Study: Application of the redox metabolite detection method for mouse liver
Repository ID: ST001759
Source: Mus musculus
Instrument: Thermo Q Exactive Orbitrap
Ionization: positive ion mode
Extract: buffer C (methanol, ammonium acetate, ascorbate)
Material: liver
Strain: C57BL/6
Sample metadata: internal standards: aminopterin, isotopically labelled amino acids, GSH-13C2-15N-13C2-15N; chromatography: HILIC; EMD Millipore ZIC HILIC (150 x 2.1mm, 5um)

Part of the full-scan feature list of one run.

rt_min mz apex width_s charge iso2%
8.69 399.081 6.9e4 24 - -
8.69 215.064 6.2e4 13 - -
8.69 178.123 5.3e4 16 - -
8.69 291.069 5.0e4 12 - -
8.69 73.076 4.6e4 54 - -
8.69 177.055 4.1e4 39 - -
8.69 367.164 3.5e4 7 - -
8.71 290.076 1.6e5 18 - -
8.71 252.144 7.0e4 15 - -
8.71 156.065 6.9e4 13 - -
8.71 186.160 6.0e4 45 - -
8.71 208.073 5.7e4 16 - -
8.71 175.073 5.5e4 12 - -
8.71 430.037 5.5e4 7 - -
8.71 488.178 4.7e4 9 - -
8.71 143.019 4.7e4 25 - -
8.71 494.353 4.5e4 24 - -
8.71 274.187 3.0e4 7 - -
8.74 328.090 1.3e5 13 - -
8.74 338.182 1.3e5 16 - -
8.74 408.055 1.1e5 10 - -
8.74 406.079 8.8e4 15 - -
8.74 380.112 6.0e4 12 - -
8.74 167.107 5.4e4 161 - -
8.74 157.134 5.0e4 155 - -
8.74 358.980 4.7e4 47 - -
8.74 158.997 4.6e4 21 - -
8.76 161.092 2.1e5 16 - -
8.76 302.071 1.9e5 27 - -
8.76 306.030 1.8e5 25 - -
8.76 251.124 1.5e5 16 - -
8.76 758.569 1.4e5 21 - -
8.76 140.002 1.4e5 27 - -
8.76 760.583 1.1e5 16 - -
8.76 388.173 1.0e5 9 - -
8.76 111.068 8.3e4 16 - -
8.76 710.095 8.0e4 9 - -
8.76 414.178 7.6e4 25 - -
8.76 495.076 7.1e4 19 - -
8.76 219.018 6.7e4 21 - -
8.76 806.568 6.7e4 12 - -
8.76 758.219 6.2e4 22 - -
8.76 124.024 6.0e4 13 - -
8.76 176.092 5.2e4 16 - -
8.76 389.048 5.0e4 9 - -
8.79 253.023 2.4e5 15 - -
8.79 209.033 2.0e5 16 - -
8.79 83.060 1.9e5 18 - -
8.79 385.150 1.7e5 21 - -
8.79 82.052 1.5e5 18 - -
8.79 215.103 1.4e5 15 - -
8.79 112.087 1.3e5 21 - -
8.79 309.129 1.2e5 16 - -
8.79 255.018 1.1e5 16 - -
8.79 333.569 1.1e5 10 - -
8.79 221.111 1.1e5 24 - -
8.79 111.055 9.2e4 21 - -
8.79 469.079 9.0e4 21 - -
8.79 496.340 8.9e4 24 - -
8.79 164.085 8.7e4 15 - -
8.79 200.044 8.2e4 13 - -
8.79 74.014 7.0e4 9 - -
8.79 389.104 6.7e4 12 - -
8.79 93.045 6.6e4 18 - -
8.79 301.074 6.6e4 24 - -
8.79 731.386 6.1e4 15 - -
8.79 200.023 5.5e4 28 - -
8.79 213.048 5.3e4 21 - -
8.79 219.134 5.3e4 9 - -
8.79 74.013 5.2e4 12 - -
8.79 153.091 4.6e4 10 - -
8.79 425.287 4.5e4 16 - -
8.81 318.129 2.5e5 18 - -
8.81 369.061 1.5e5 12 - -
8.81 156.130 1.3e5 10 - -
8.81 288.060 1.2e5 10 - -
8.81 379.072 1.1e5 16 - -
8.81 138.066 8.6e4 16 - -
8.81 759.216 7.3e4 15 - -
8.81 350.326 5.3e4 6 - -
8.81 198.124 5.0e4 9 - -
8.81 141.091 4.3e4 154 - -
8.81 368.135 4.3e4 13 - -
8.84 219.995 1.8e5 10 - -
8.84 156.128 1.4e5 18 - -
8.84 388.029 1.2e5 15 - -
8.84 575.113 1.1e5 7 - -
8.84 268.129 6.4e4 10 - -
8.84 170.081 5.5e4 12 - -
8.86 265.085 2.5e5 15 - -
8.86 337.011 2.0e5 9 - -
8.86 156.086 1.8e5 12 - -
8.86 335.094 1.7e5 15 - -
8.86 246.091 1.4e5 16 - -
8.86 268.051 1.4e5 9 - -
8.86 571.081 1.3e5 6 - -
8.86 790.102 1.2e5 9 - -
8.86 250.111 1.1e5 10 - -
8.86 169.986 1.1e5 9 - -
8.86 95.060 9.1e4 18 - -
